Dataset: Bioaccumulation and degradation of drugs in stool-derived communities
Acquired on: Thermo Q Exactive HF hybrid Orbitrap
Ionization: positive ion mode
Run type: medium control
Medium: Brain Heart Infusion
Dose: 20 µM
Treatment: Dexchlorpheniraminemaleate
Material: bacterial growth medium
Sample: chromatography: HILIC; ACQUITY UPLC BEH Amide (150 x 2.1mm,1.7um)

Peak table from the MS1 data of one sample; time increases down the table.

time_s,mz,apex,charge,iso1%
159,474.256,5.2e5,-,-
159,228.098,4.8e5,-,-
159,465.202,4.5e5,-,-
159,355.161,4.3e5,-,-
159,220.131,3.8e5,-,-
159,201.087,3.7e5,-,-
159,237.090,3.9e6,-,-
159,337.679,3.1e6,2,29
159,504.246,1.8e6,1,29
159,436.217,1.7e6,-,-
159,447.227,9.0e5,1,34
159,433.194,8.6e5,-,-
159,259.129,8.5e5,-,-
159,74.927,7.7e5,-,-
159,340.198,6.3e5,-,-
159,400.198,6.1e5,-,-
159,65.039,6.1e5,-,-
159,466.207,4.7e5,-,-
159,712.307,4.5e5,-,-
159,74.928,4.1e5,-,-
159,107.061,3.7e5,-,-
159,385.073,3.6e5,-,-
159,239.103,4.0e6,1,17
159,130.086,3.2e6,-,-
159,112.076,2.6e6,-,-
159,158.081,2.1e6,-,-
159,347.156,1.8e6,-,-
159,391.230,1.6e6,-,-
159,84.081,1.6e6,-,-
159,350.138,1.2e6,-,-
159,194.165,1.1e6,-,-
159,198.074,1.1e6,-,-
159,254.186,1.1e6,-,-
159,216.098,9.2e5,-,-
159,300.167,8.0e5,-,-
159,164.092,7.8e5,-,-
159,519.314,7.3e5,-,-
159,104.582,6.8e5,-,-
159,805.420,5.8e5,-,-
159,350.174,5.6e5,-,-
159,177.089,5.3e5,-,-
159,435.271,5.1e5,-,-
159,272.172,4.9e5,-,-
159,65.040,4.7e5,-,-
159,500.271,4.6e5,-,-
159,111.044,3.5e5,-,-
160,331.198,4.0e6,1,17
160,528.266,2.0e6,1,33
160,133.074,1.9e6,-,-
160,264.101,1.7e6,-,-
160,128.071,1.4e6,-,-
160,374.138,1.1e6,-,-
160,852.498,9.8e5,-,-
160,342.214,8.6e5,-,-
160,114.066,7.6e5,-,-
160,129.055,6.2e5,-,-
160,445.229,6.2e5,-,-
160,315.155,6.2e5,-,-
160,215.103,6.1e5,-,-
160,227.101,5.9e5,-,-
160,812.451,5.8e5,-,-
160,773.430,5.8e5,-,-
160,547.251,5.3e5,-,-
160,110.060,4.9e5,-,-
160,318.130,4.8e5,-,-
160,320.193,4.7e5,-,-
160,320.124,4.4e5,-,-
160,269.124,4.4e5,-,-
160,636.371,3.5e5,-,-
160,359.265,4.1e6,-,-
160,400.219,1.4e6,-,-
160,91.052,1.3e6,-,-
160,314.171,9.1e5,-,-
160,531.278,9.0e5,-,-
160,475.252,8.9e5,-,-
160,266.186,8.4e5,-,-
160,201.123,8.0e5,-,-
160,131.082,7.7e5,-,-
160,254.111,7.2e5,-,-
160,388.208,5.9e5,-,-
160,310.669,5.1e5,-,-
160,69.812,4.4e5,-,-
160,255.145,3.7e5,-,-
160,61.782,3.4e5,-,-
161,281.113,2.7e6,-,-
161,527.246,2.6e6,1,23
161,279.101,2.6e6,-,-
161,619.327,2.0e6,1,49
161,465.282,1.8e6,1,33
161,366.164,1.8e6,-,-
161,401.203,1.7e6,-,-
161,458.261,1.7e6,-,-
161,230.114,1.4e6,-,-
161,488.272,1.1e6,-,-
161,195.113,9.5e5,-,-
161,464.215,7.1e5,-,-
161,275.124,6.7e5,-,-
161,412.183,6.5e5,-,-
161,590.303,6.4e5,-,-
161,407.266,6.4e5,-,-
